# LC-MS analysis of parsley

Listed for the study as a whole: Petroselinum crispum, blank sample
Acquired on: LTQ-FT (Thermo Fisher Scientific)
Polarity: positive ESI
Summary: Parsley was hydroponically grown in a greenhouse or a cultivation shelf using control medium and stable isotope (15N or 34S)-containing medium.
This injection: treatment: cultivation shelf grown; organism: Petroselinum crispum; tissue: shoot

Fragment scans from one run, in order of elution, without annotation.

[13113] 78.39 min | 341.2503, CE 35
BEGIN PEAKS
pic 243.1201 / 999
pic 323.2187 / 925
pic 149.0660 / 573
pic 191.1522 / 248
pic 285.1396 / 125
pic 177.0407 / 110
pic 217.1394 / 80
pic 257.1147 / 64
pic 267.1375 / 64
pic 281.2923 / 55
pic 151.0293 / 50
pic 203.1790 / 48
pic 241.1604 / 46
END PEAKS

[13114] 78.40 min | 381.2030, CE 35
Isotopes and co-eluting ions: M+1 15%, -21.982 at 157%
BEGIN PEAKS
pic 363.2796 / 999
pic 364.3857 / 353
pic 245.1829 / 216
pic 323.1646 / 57
END PEAKS

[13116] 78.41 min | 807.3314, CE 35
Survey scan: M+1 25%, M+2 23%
BEGIN PEAKS
pic 789.4907 / 999
pic 496.5210 / 425
pic 788.7476 / 347
pic 770.8695 / 308
pic 771.5261 / 235
pic 780.4777 / 234
pic 733.5892 / 225
pic 623.2316 / 205
pic 737.0100 / 192
pic 753.1528 / 186
pic 673.0618 / 170
pic 627.7234 / 167
pic 709.5860 / 161
pic 597.3861 / 158
pic 710.7908 / 137
pic 519.2214 / 136
pic 779.3040 / 133
pic 763.2623 / 124
END PEAKS

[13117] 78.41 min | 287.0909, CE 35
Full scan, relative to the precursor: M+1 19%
BEGIN PEAKS
pic 203.0375 / 999
pic 204.0180 / 309
pic 202.2541 / 108
pic 200.9970 / 41
END PEAKS

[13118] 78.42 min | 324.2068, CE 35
BEGIN PEAKS
pic 268.1553 / 999
END PEAKS

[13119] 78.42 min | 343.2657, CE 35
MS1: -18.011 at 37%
BEGIN PEAKS
pic 325.3013 / 999
pic 244.1299 / 80
pic 307.2929 / 55
pic 245.2111 / 54
END PEAKS

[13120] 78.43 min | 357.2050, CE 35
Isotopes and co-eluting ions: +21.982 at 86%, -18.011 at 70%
BEGIN PEAKS
pic 339.2900 / 999
pic 149.1476 / 83
pic 245.1544 / 78
pic 255.1158 / 68
pic 321.2627 / 66
pic 203.1854 / 56
pic 263.2775 / 52
pic 257.2012 / 44
pic 315.9536 / 41
END PEAKS

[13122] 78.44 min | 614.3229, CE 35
BEGIN PEAKS
pic 581.4262 / 999
pic 595.5573 / 872
pic 553.3221 / 295
pic 596.5186 / 176
pic 582.3755 / 165
pic 479.3413 / 161
pic 367.3801 / 132
pic 577.9115 / 121
pic 399.2116 / 108
pic 478.2770 / 106
pic 353.2574 / 99
pic 444.2324 / 98
pic 473.4627 / 94
pic 313.2192 / 89
pic 409.2809 / 88
pic 554.1583 / 87
pic 411.4088 / 82
pic 435.0334 / 81
END PEAKS

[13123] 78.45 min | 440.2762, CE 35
BEGIN PEAKS
pic 422.1644 / 999
pic 299.2820 / 508
pic 379.2268 / 50
END PEAKS

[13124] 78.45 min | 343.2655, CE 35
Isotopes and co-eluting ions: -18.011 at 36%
BEGIN PEAKS
pic 325.3116 / 999
pic 244.1627 / 89
pic 307.2354 / 41
END PEAKS

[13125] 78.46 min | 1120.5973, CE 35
BEGIN PEAKS
pic 1102.4077 / 999
pic 1118.8505 / 460
pic 962.6930 / 414
pic 1076.1831 / 398
pic 906.0477 / 284
pic 894.6592 / 269
pic 680.4789 / 266
pic 878.0133 / 260
pic 635.4280 / 230
pic 1103.6689 / 212
pic 1058.3799 / 205
pic 807.6194 / 176
pic 990.3154 / 176
pic 510.5203 / 159
pic 750.0912 / 153
pic 442.0669 / 99
pic 1045.5972 / 93
pic 1074.0575 / 64
END PEAKS

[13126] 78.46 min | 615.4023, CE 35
BEGIN PEAKS
pic 597.3930 / 999
pic 523.3744 / 657
pic 221.1456 / 607
pic 407.4767 / 421
pic 582.4588 / 227
pic 441.3549 / 206
pic 557.3797 / 185
pic 312.2502 / 174
pic 315.1878 / 171
pic 583.4491 / 169
pic 313.2721 / 156
pic 596.5830 / 132
pic 381.2070 / 131
pic 569.3512 / 128
pic 579.4389 / 123
pic 237.0614 / 118
pic 263.0558 / 118
pic 387.2291 / 115
END PEAKS

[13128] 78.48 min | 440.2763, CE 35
BEGIN PEAKS
pic 422.1661 / 999
pic 299.3365 / 614
END PEAKS

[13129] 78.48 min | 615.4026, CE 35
BEGIN PEAKS
pic 597.4190 / 999
pic 523.4312 / 745
pic 221.1565 / 328
pic 407.3105 / 253
pic 312.3369 / 179
pic 579.4701 / 161
pic 381.3906 / 159
pic 299.2397 / 149
pic 554.3556 / 143
pic 203.1145 / 134
pic 435.4504 / 130
pic 389.3457 / 121
pic 365.3472 / 117
pic 557.3577 / 107
pic 325.2376 / 106
pic 237.2027 / 93
pic 453.3218 / 90
pic 582.2504 / 84
END PEAKS

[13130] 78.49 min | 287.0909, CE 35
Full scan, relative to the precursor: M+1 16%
BEGIN PEAKS
pic 203.0527 / 999
pic 204.0112 / 658
pic 202.2019 / 101
pic 201.0217 / 41
END PEAKS

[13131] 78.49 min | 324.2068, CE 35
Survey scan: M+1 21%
BEGIN PEAKS
pic 268.1797 / 999
END PEAKS

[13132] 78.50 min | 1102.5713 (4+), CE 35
BEGIN PEAKS
pic 1340.0223 / 999
pic 1377.3534 / 724
pic 871.2849 / 650
pic 767.8437 / 576
pic 503.4926 / 458
pic 408.5761 / 454
pic 1058.2722 / 356
pic 709.1181 / 307
pic 1222.5900 / 291
pic 1083.7793 / 273
pic 758.8469 / 261
pic 967.8384 / 239
pic 939.5847 / 232
pic 1392.7968 / 224
pic 1026.1699 / 212
pic 1108.1609 / 208
pic 1081.8386 / 205
pic 497.5531 / 204
END PEAKS

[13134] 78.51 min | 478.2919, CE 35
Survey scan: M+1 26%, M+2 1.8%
BEGIN PEAKS
pic 337.2951 / 999
END PEAKS

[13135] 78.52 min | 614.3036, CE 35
BEGIN PEAKS
pic 581.2397 / 999
pic 553.4200 / 751
pic 596.4036 / 593
pic 595.4423 / 477
pic 582.4560 / 380
pic 567.5781 / 348
pic 577.0161 / 329
pic 479.5745 / 245
pic 578.0953 / 193
pic 597.4360 / 150
pic 414.1624 / 141
pic 533.4837 / 126
pic 287.1233 / 126
pic 592.6088 / 120
pic 439.2088 / 115
pic 395.3250 / 112
pic 288.1928 / 111
pic 570.2608 / 111
END PEAKS

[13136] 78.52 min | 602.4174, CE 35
BEGIN PEAKS
pic 583.5075 / 999
pic 222.2359 / 796
pic 221.0865 / 697
pic 509.4122 / 470
pic 584.5267 / 456
pic 393.3490 / 352
pic 392.3599 / 333
pic 223.1707 / 325
pic 508.4295 / 288
pic 421.3313 / 202
pic 565.4946 / 189
pic 300.3442 / 183
pic 248.1768 / 145
pic 429.3867 / 138
pic 204.2041 / 127
pic 366.3308 / 125
pic 527.4316 / 119
pic 375.2755 / 98
END PEAKS

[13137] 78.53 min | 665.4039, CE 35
BEGIN PEAKS
pic 647.3879 / 999
pic 615.5076 / 389
pic 631.7015 / 385
pic 632.4572 / 305
pic 467.2164 / 278
pic 599.6630 / 222
pic 221.0764 / 216
pic 646.6519 / 212
pic 605.5513 / 207
pic 607.4517 / 193
pic 608.5118 / 192
pic 552.5311 / 172
pic 598.8486 / 154
pic 434.5184 / 152
pic 629.2663 / 150
pic 590.3893 / 142
pic 513.6181 / 131
pic 263.2348 / 123
END PEAKS

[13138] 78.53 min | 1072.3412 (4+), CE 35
BEGIN PEAKS
pic 908.8007 / 999
pic 728.6545 / 744
pic 1364.5336 / 613
pic 1235.0663 / 491
pic 1292.5951 / 461
pic 1169.2957 / 436
pic 1054.7433 / 380
pic 857.2871 / 340
pic 1505.1143 / 319
pic 1048.6843 / 310
pic 1604.3942 / 277
pic 409.1784 / 248
pic 1817.1140 / 246
pic 1283.4280 / 239
pic 864.7582 / 226
pic 970.2720 / 198
pic 1962.3329 / 195
pic 1995.7904 / 193
END PEAKS

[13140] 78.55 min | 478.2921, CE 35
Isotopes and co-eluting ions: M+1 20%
BEGIN PEAKS
pic 337.2982 / 999
pic 460.2905 / 41
END PEAKS

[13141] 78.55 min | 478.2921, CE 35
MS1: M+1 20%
BEGIN PEAKS
pic 338.3264 / 999
pic 337.3426 / 646
pic 461.3987 / 76
END PEAKS

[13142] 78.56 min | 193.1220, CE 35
BEGIN PEAKS
pic 147.0451 / 999
pic 175.0434 / 423
pic 136.9892 / 179
pic 104.9912 / 95
pic 165.0185 / 62
pic 123.0447 / 51
pic 149.0048 / 45
END PEAKS

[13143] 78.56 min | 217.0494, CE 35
BEGIN PEAKS
pic 202.0105 / 999
pic 188.9407 / 152
pic 173.1037 / 149
pic 161.0476 / 49
pic 199.0656 / 48
END PEAKS

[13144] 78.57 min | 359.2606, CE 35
BEGIN PEAKS
pic 341.2798 / 999
pic 269.2810 / 125
pic 259.1669 / 119
pic 323.2216 / 117
pic 177.0192 / 83
pic 251.3023 / 56
pic 313.3112 / 52
END PEAKS

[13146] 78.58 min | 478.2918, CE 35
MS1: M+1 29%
BEGIN PEAKS
pic 338.3352 / 999
pic 337.3059 / 699
pic 461.3872 / 116
END PEAKS

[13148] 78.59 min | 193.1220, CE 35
BEGIN PEAKS
pic 147.0470 / 999
pic 175.1209 / 455
pic 137.0479 / 194
pic 105.0770 / 101
pic 165.1126 / 66
pic 123.0171 / 49
pic 149.0799 / 46
END PEAKS

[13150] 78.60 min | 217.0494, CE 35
BEGIN PEAKS
pic 202.0034 / 999
pic 173.0856 / 154
pic 188.9331 / 133
pic 160.9883 / 52
pic 199.0423 / 44
END PEAKS

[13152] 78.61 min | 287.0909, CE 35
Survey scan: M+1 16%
BEGIN PEAKS
pic 203.0045 / 999
pic 202.0223 / 52
END PEAKS

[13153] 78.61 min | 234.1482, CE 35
BEGIN PEAKS
pic 216.0937 / 999
pic 193.0416 / 424
pic 219.0623 / 423
pic 112.0958 / 321
pic 206.1734 / 284
pic 121.9679 / 239
pic 190.1466 / 193
pic 111.0582 / 182
pic 221.9963 / 180
pic 192.0102 / 144
pic 173.9616 / 116
pic 210.9288 / 109
pic 113.1135 / 107
pic 130.0690 / 96
pic 162.2062 / 85
pic 213.2043 / 82
pic 105.0847 / 76
pic 159.9093 / 71
END PEAKS

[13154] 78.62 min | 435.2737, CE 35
BEGIN PEAKS
pic 271.0507 / 999
pic 417.0234 / 914
pic 253.1769 / 617
pic 235.1507 / 247
pic 217.2699 / 158
pic 146.9767 / 93
pic 399.3389 / 51
pic 165.0429 / 46
END PEAKS

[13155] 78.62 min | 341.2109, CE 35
BEGIN PEAKS
pic 323.2502 / 999
pic 243.1819 / 209
pic 149.0244 / 137
pic 191.1319 / 67
pic 247.2458 / 44
END PEAKS

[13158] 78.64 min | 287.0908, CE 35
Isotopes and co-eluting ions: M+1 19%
BEGIN PEAKS
pic 203.0050 / 999
END PEAKS

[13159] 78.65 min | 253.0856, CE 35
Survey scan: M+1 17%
BEGIN PEAKS
pic 150.9859 / 999
pic 235.1641 / 764
pic 238.1510 / 247
pic 225.1494 / 234
pic 240.9818 / 181
pic 129.0701 / 128
pic 196.9571 / 101
pic 193.0260 / 88
pic 211.0697 / 87
pic 217.1313 / 85
pic 151.9441 / 76
pic 209.1209 / 74
pic 169.0756 / 62
pic 224.2628 / 56
pic 103.0332 / 49
pic 207.1305 / 46
pic 185.0676 / 43
pic 170.9414 / 42
END PEAKS

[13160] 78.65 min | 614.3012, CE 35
BEGIN PEAKS
pic 595.5064 / 999
pic 581.3593 / 769
pic 553.2945 / 500
pic 596.3613 / 426
pic 479.4531 / 402
pic 498.9827 / 233
pic 582.4708 / 228
pic 554.7141 / 166
pic 439.2169 / 165
pic 592.0923 / 152
pic 577.6469 / 125
pic 477.2355 / 124
pic 559.6550 / 123
pic 360.3949 / 113
pic 478.2127 / 112
pic 356.9562 / 110
pic 506.1875 / 108
pic 529.3842 / 105
END PEAKS

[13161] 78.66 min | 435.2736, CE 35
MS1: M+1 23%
BEGIN PEAKS
pic 271.1285 / 999
pic 417.2369 / 734
pic 253.2259 / 540
pic 235.2248 / 206
pic 146.9023 / 92
pic 217.1999 / 86
pic 399.0889 / 62
pic 164.9276 / 53
END PEAKS

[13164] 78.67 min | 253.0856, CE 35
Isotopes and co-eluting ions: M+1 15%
BEGIN PEAKS
pic 151.0189 / 999
pic 235.1659 / 738
pic 225.1253 / 300
pic 238.1493 / 244
pic 241.0499 / 244
pic 217.1444 / 189
pic 129.0371 / 118
pic 211.1919 / 86
pic 197.1138 / 76
pic 167.0756 / 66
pic 174.9743 / 47
pic 135.0751 / 44
pic 207.1875 / 43
pic 185.1314 / 42
END PEAKS

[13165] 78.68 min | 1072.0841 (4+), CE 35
BEGIN PEAKS
pic 1234.8884 / 999
pic 1039.2926 / 650
pic 1016.9187 / 595
pic 778.9512 / 570
pic 960.0293 / 517
pic 1291.3152 / 480
pic 1493.0034 / 443
pic 637.2040 / 415
pic 1236.2861 / 406
pic 1007.7542 / 402
pic 577.3934 / 330
pic 777.3127 / 323
pic 928.1427 / 318
pic 486.1708 / 297
pic 770.2278 / 288
pic 709.5959 / 274
pic 722.4692 / 273
pic 764.0925 / 252
END PEAKS

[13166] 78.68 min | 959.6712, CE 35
BEGIN PEAKS
pic 941.0423 / 999
pic 859.7410 / 872
pic 805.0063 / 788
pic 923.0526 / 775
pic 941.9524 / 764
pic 763.9855 / 762
pic 740.5639 / 756
pic 912.7779 / 738
pic 689.2928 / 719
pic 807.5298 / 570
pic 867.3453 / 570
pic 792.0153 / 557
pic 796.7078 / 554
pic 557.4475 / 543
pic 915.7361 / 515
pic 861.3221 / 503
pic 679.4434 / 500
pic 896.4554 / 446
END PEAKS

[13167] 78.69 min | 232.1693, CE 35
BEGIN PEAKS
pic 110.9661 / 999
pic 122.0966 / 332
pic 104.9885 / 136
pic 217.0824 / 129
END PEAKS

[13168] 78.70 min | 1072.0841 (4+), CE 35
BEGIN PEAKS
pic 1292.6307 / 999
pic 1234.9736 / 761
pic 1054.5629 / 501
pic 409.5412 / 477
pic 908.4725 / 441
pic 909.1539 / 296
pic 778.7329 / 250
pic 1019.2166 / 199
pic 657.0514 / 159
pic 1235.7953 / 154
pic 1355.9585 / 145
pic 410.2594 / 144
pic 797.2889 / 135
pic 997.8318 / 111
pic 892.2139 / 106
pic 894.7856 / 101
pic 565.3292 / 92
pic 1036.8839 / 89
END PEAKS

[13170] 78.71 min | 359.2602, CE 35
BEGIN PEAKS
pic 341.3112 / 999
pic 269.1927 / 162
pic 323.3248 / 66
pic 259.0999 / 47
END PEAKS

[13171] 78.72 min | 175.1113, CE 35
BEGIN PEAKS
pic 147.0116 / 999
pic 105.0120 / 105
pic 157.0456 / 86
pic 118.9669 / 64
pic 133.0400 / 61
END PEAKS

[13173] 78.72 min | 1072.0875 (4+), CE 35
BEGIN PEAKS
pic 1364.4675 / 999
pic 1890.1881 / 936
pic 1477.3187 / 928
pic 1048.8679 / 917
pic 979.6748 / 868
pic 780.6832 / 792
pic 1053.8121 / 752
pic 1537.1393 / 678
pic 942.4071 / 621
pic 722.0713 / 585
pic 845.4187 / 584
pic 695.4229 / 555
pic 909.7665 / 522
pic 541.5226 / 510
pic 777.5925 / 470
pic 530.6407 / 461
pic 647.1259 / 426
pic 793.5940 / 418
END PEAKS

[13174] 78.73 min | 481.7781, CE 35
BEGIN PEAKS
pic 421.4391 / 999
pic 385.2297 / 862
pic 463.4090 / 726
pic 219.2551 / 602
pic 403.3658 / 336
pic 279.2166 / 270
pic 203.2132 / 263
pic 464.3244 / 236
pic 385.9130 / 120
pic 472.4506 / 119
pic 289.1236 / 118
pic 339.0908 / 118
pic 263.2107 / 113
pic 361.3069 / 109
pic 423.4038 / 107
pic 444.9561 / 105
pic 437.4260 / 99
pic 367.3167 / 85
END PEAKS

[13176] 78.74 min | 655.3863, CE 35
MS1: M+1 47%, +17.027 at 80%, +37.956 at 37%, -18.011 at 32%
BEGIN PEAKS
pic 637.4350 / 999
pic 636.4804 / 549
pic 619.1757 / 257
pic 611.3336 / 248
pic 638.4963 / 214
pic 613.1952 / 149
pic 550.6462 / 145
pic 427.7042 / 133
pic 557.4791 / 121
pic 627.4241 / 118
pic 473.0906 / 113
pic 583.4688 / 108
pic 463.2544 / 103
pic 385.4103 / 98
pic 505.5453 / 94
pic 559.1858 / 93
pic 523.3414 / 93
pic 536.2336 / 90
END PEAKS

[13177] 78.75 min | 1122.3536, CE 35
BEGIN PEAKS
pic 990.1324 / 999
pic 991.1910 / 596
pic 778.1572 / 470
pic 890.0295 / 375
pic 790.5211 / 331
pic 1101.9410 / 327
pic 1105.9609 / 322
pic 1103.7505 / 282
pic 1107.3079 / 279
pic 878.0137 / 267
pic 878.9373 / 186
pic 1108.8748 / 136
pic 1049.4530 / 128
pic 1077.9700 / 124
pic 653.8741 / 111
pic 566.0910 / 107
pic 666.1165 / 106
pic 891.1692 / 101
END PEAKS

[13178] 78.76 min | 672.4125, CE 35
BEGIN PEAKS
pic 654.4742 / 999
pic 655.6462 / 872
pic 653.6907 / 720
pic 347.0674 / 614
pic 460.8428 / 534
pic 646.5615 / 394
pic 613.2298 / 386
pic 538.0723 / 364
pic 345.1484 / 358
pic 625.8300 / 346
pic 656.5140 / 346
pic 598.0231 / 319
pic 618.0493 / 300
pic 582.1758 / 286
pic 626.6259 / 283
pic 499.7040 / 276
pic 325.3171 / 268
pic 546.5330 / 254
END PEAKS

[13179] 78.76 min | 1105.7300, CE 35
BEGIN PEAKS
pic 971.7148 / 999
pic 653.7660 / 951
pic 811.5358 / 707
pic 1087.5164 / 699
pic 838.5525 / 664
pic 1061.8857 / 615
pic 917.4567 / 496
pic 668.6192 / 415
pic 923.5073 / 386
pic 907.2087 / 378
pic 1082.9182 / 344
pic 997.5966 / 277
pic 972.5627 / 240
pic 599.5480 / 228
pic 839.4016 / 208
pic 985.9169 / 147
pic 597.5320 / 135
END PEAKS

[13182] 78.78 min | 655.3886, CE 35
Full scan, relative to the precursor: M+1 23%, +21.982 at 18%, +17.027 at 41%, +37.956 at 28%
BEGIN PEAKS
pic 636.9877 / 999
pic 595.3765 / 320
pic 637.7744 / 251
pic 591.5082 / 204
pic 331.3099 / 197
pic 499.9741 / 193
pic 481.3652 / 182
pic 636.2602 / 172
pic 597.4961 / 165
pic 520.4168 / 132
pic 613.5984 / 132
pic 589.4116 / 130
pic 611.0367 / 129
pic 462.3682 / 127
pic 558.1294 / 126
pic 624.4300 / 123
pic 473.1488 / 118
pic 594.2761 / 118
END PEAKS

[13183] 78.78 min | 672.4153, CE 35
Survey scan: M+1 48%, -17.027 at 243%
BEGIN PEAKS
pic 654.1705 / 999
pic 654.8975 / 644
pic 538.4265 / 580
pic 552.5154 / 436
pic 628.7169 / 395
pic 629.5012 / 380
pic 626.2125 / 365
pic 586.7275 / 345
pic 602.6357 / 320
pic 587.4904 / 252
pic 604.3363 / 248
pic 583.0504 / 238
pic 663.7693 / 220
pic 234.8591 / 202
pic 613.3048 / 201
pic 655.5582 / 192
pic 653.4781 / 186
pic 640.7889 / 181
END PEAKS

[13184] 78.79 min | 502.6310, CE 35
BEGIN PEAKS
pic 310.0541 / 999
pic 484.4268 / 961
pic 485.4192 / 757
pic 287.1987 / 438
pic 351.4240 / 342
pic 350.4238 / 331
pic 440.9329 / 317
pic 307.1058 / 285
pic 493.3186 / 241
pic 320.1441 / 226
pic 483.6508 / 217
pic 480.3227 / 214
pic 348.2022 / 202
pic 406.9004 / 198
pic 353.4070 / 191
pic 475.6625 / 185
pic 349.3322 / 180
pic 373.3798 / 179
END PEAKS

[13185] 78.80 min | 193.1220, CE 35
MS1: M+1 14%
BEGIN PEAKS
pic 148.0719 / 999
pic 176.0214 / 502
pic 147.1511 / 177
pic 137.9971 / 136
pic 137.0038 / 69
pic 106.0225 / 67
pic 166.1609 / 59
pic 150.1603 / 41
END PEAKS

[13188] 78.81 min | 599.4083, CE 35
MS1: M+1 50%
BEGIN PEAKS
pic 221.1003 / 999
pic 507.4073 / 599
pic 581.5178 / 488
pic 391.4054 / 410
pic 427.3986 / 220
pic 203.0761 / 146
pic 299.2974 / 143
pic 419.4694 / 119
pic 247.2084 / 100
pic 563.5195 / 98
pic 287.1602 / 81
pic 209.2182 / 79
pic 211.2709 / 72
pic 355.2870 / 68
pic 373.3251 / 67
pic 580.7227 / 66
pic 235.2589 / 58
pic 506.7380 / 57
END PEAKS

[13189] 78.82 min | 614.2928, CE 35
BEGIN PEAKS
pic 595.4254 / 999
pic 596.4932 / 988
pic 591.2400 / 379
pic 554.5632 / 363
pic 578.3792 / 298
pic 586.9063 / 264
pic 297.3555 / 245
pic 581.3600 / 228
pic 556.5052 / 213
pic 500.3864 / 206
pic 523.6538 / 155
pic 475.0126 / 152
pic 577.2264 / 147
pic 555.4980 / 141
pic 518.2046 / 135
pic 513.3784 / 133
pic 521.3210 / 132
pic 584.9057 / 132
END PEAKS

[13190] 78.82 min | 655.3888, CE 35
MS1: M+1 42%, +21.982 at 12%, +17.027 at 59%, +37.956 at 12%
BEGIN PEAKS
pic 637.7095 / 999
pic 638.7039 / 479
pic 632.9268 / 192
pic 597.4067 / 187
pic 603.8931 / 179
pic 593.4088 / 139
pic 559.8760 / 114
pic 560.5507 / 109
pic 484.0312 / 104
pic 482.8308 / 96
pic 343.0537 / 93
pic 355.2178 / 92
pic 575.4448 / 88
pic 566.7949 / 85
pic 612.4373 / 84
pic 596.3919 / 82
pic 322.7018 / 79
pic 494.9472 / 78
END PEAKS

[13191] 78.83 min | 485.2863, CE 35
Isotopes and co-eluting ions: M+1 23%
BEGIN PEAKS
pic 467.2220 / 999
pic 293.1598 / 527
pic 448.9780 / 230
pic 439.0028 / 165
pic 310.7449 / 143
pic 342.2103 / 139
pic 393.3209 / 129
pic 411.3113 / 110
pic 468.4368 / 107
pic 365.3685 / 103
pic 427.4050 / 102
pic 441.3737 / 97
pic 424.9922 / 97
pic 475.8980 / 95
pic 369.1969 / 94
pic 341.2528 / 91
pic 351.2518 / 89
pic 311.6674 / 84
END PEAKS

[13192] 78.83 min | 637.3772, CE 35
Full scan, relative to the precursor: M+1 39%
BEGIN PEAKS
pic 313.3027 / 999
pic 457.4364 / 474
pic 475.2553 / 133
pic 439.1468 / 130
pic 619.5298 / 72
END PEAKS

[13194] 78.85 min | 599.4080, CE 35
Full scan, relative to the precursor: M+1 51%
BEGIN PEAKS
pic 221.1003 / 999
pic 507.4694 / 607
pic 581.3492 / 553
pic 391.3633 / 339
pic 427.4260 / 183
pic 419.3741 / 144
pic 299.2095 / 133
pic 203.0829 / 118
pic 247.1974 / 103
pic 365.3218 / 91
pic 281.3336 / 88
pic 563.4456 / 85
pic 373.2348 / 80
pic 209.2081 / 79
pic 182.9918 / 77
pic 543.3794 / 67
pic 506.7943 / 66
pic 441.4860 / 62
END PEAKS

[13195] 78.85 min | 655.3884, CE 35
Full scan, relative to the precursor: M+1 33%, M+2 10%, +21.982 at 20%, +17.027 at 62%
BEGIN PEAKS
pic 638.4669 / 999
pic 637.5775 / 989
pic 626.1778 / 265
pic 632.5320 / 260
pic 610.6956 / 219
pic 521.5445 / 209
pic 627.9385 / 208
pic 393.9420 / 187
pic 595.5336 / 184
pic 568.1609 / 181
pic 571.9504 / 176
pic 612.1094 / 175
pic 541.4113 / 161
pic 538.8519 / 150
pic 314.2144 / 140
pic 633.5148 / 132
pic 513.1957 / 131
pic 421.5002 / 130
END PEAKS

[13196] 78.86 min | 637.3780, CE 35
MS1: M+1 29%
BEGIN PEAKS
pic 313.2893 / 999
pic 457.3016 / 599
pic 439.2816 / 138
pic 475.2368 / 138
pic 619.3813 / 86
pic 618.3455 / 50
pic 385.3643 / 40
END PEAKS

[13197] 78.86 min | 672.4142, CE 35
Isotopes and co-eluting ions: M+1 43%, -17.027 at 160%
BEGIN PEAKS
pic 655.5197 / 999
pic 654.6018 / 427
pic 587.3462 / 254
pic 641.4582 / 196
pic 629.4118 / 185
pic 613.7668 / 181
pic 453.3629 / 163
pic 651.2039 / 161
pic 586.6446 / 125
pic 576.8484 / 121
pic 565.4780 / 119
pic 569.3740 / 117
pic 628.4784 / 116
pic 542.3661 / 111
pic 541.2672 / 111
pic 513.2689 / 105
pic 645.4365 / 104
pic 591.7886 / 101
END PEAKS

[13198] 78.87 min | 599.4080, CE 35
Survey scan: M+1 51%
BEGIN PEAKS
pic 221.0908 / 999
pic 507.4155 / 695
pic 581.4688 / 545
pic 391.2656 / 350
pic 582.4703 / 216
pic 427.3770 / 170
pic 222.1379 / 151
pic 365.2358 / 130
pic 299.2380 / 123
pic 508.3912 / 121
pic 203.2075 / 117
pic 392.3043 / 107
pic 419.4354 / 103
pic 563.5207 / 95
pic 543.4049 / 91
pic 247.1726 / 64
pic 209.1526 / 59
pic 287.2969 / 56
END PEAKS

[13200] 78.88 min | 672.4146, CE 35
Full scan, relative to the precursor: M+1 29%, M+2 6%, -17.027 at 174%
BEGIN PEAKS
pic 655.4453 / 999
pic 629.5963 / 299
pic 607.0449 / 206
pic 293.2152 / 154
pic 599.2370 / 148
pic 628.7568 / 136
pic 654.4061 / 134
pic 586.4997 / 132
pic 495.8373 / 125
pic 545.3947 / 120
pic 405.0724 / 112
pic 455.0304 / 112
pic 461.4979 / 111
pic 401.6805 / 110
pic 481.1959 / 108
pic 569.2714 / 105
pic 573.1781 / 101
pic 601.3358 / 100
END PEAKS

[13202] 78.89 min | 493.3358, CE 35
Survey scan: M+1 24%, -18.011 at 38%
BEGIN PEAKS
pic 475.3629 / 999
pic 474.5344 / 635
pic 433.3091 / 447
pic 348.3676 / 308
pic 435.4563 / 301
pic 366.2979 / 245
pic 476.1953 / 242
pic 395.1367 / 241
pic 369.2608 / 218
pic 448.7632 / 209
pic 359.1306 / 181
pic 322.0394 / 176
pic 333.3057 / 175
pic 331.3360 / 154
pic 419.2539 / 154
pic 343.0869 / 153
pic 302.3383 / 152
pic 434.1674 / 151
END PEAKS

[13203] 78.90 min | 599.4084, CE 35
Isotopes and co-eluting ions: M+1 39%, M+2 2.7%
BEGIN PEAKS
pic 221.1040 / 999
pic 507.4053 / 770
pic 581.4999 / 613
pic 391.2969 / 345
pic 582.4785 / 235
pic 508.4595 / 216
pic 299.2027 / 179
pic 419.3160 / 148
pic 427.3766 / 147
pic 203.1700 / 135
pic 247.1529 / 127
pic 222.1700 / 122
pic 365.2738 / 96
pic 209.0224 / 87
pic 563.4926 / 82
pic 373.2449 / 81
pic 392.4426 / 81
pic 441.3643 / 80
END PEAKS

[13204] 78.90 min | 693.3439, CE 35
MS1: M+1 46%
BEGIN PEAKS
pic 674.6697 / 999
pic 455.0036 / 782
pic 320.9496 / 561
pic 551.4112 / 561
pic 675.6482 / 454
pic 381.1809 / 403
pic 293.0986 / 401
pic 623.2620 / 325
pic 619.8958 / 302
pic 528.4462 / 281
pic 670.3893 / 277
pic 595.7485 / 257
pic 621.0157 / 224
pic 567.5595 / 210
pic 363.1512 / 207
pic 533.3867 / 205
pic 260.7328 / 195
pic 530.8882 / 185
END PEAKS

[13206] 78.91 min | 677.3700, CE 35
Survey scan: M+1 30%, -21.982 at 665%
BEGIN PEAKS
pic 515.4355 / 999
pic 516.4769 / 79
pic 365.1974 / 69
END PEAKS

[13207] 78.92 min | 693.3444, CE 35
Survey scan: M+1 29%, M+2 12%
BEGIN PEAKS
pic 675.4363 / 999
pic 674.3588 / 619
pic 293.1889 / 558
pic 531.5960 / 409
pic 321.1796 / 388
pic 381.4479 / 351
pic 455.2411 / 344
pic 351.3328 / 310
pic 534.1917 / 280
pic 649.2263 / 265
pic 647.3915 / 256
pic 563.6620 / 233
pic 590.0517 / 230
pic 411.1140 / 226
pic 553.1077 / 218
pic 517.2860 / 207
pic 608.4474 / 205
pic 219.1131 / 188
END PEAKS

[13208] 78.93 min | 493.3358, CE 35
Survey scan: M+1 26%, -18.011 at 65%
BEGIN PEAKS
pic 475.2713 / 999
pic 347.3062 / 188
pic 396.9438 / 168
pic 476.4707 / 163
pic 456.3798 / 154
pic 437.3025 / 133
pic 465.2388 / 132
pic 371.0378 / 131
pic 261.2191 / 119
pic 381.2188 / 109
pic 393.3874 / 103
pic 391.3687 / 96
pic 355.2908 / 95
pic 409.4372 / 91
pic 462.8411 / 91
pic 382.6989 / 86
pic 433.4015 / 85
pic 283.1804 / 79
END PEAKS

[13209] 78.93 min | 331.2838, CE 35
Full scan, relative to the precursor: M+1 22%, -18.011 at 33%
BEGIN PEAKS
pic 313.2619 / 999
END PEAKS

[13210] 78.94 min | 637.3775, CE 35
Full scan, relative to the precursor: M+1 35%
BEGIN PEAKS
pic 313.3235 / 999
pic 457.3741 / 665
pic 439.1833 / 145
pic 475.2388 / 124
pic 458.3663 / 123
pic 440.1326 / 42
END PEAKS
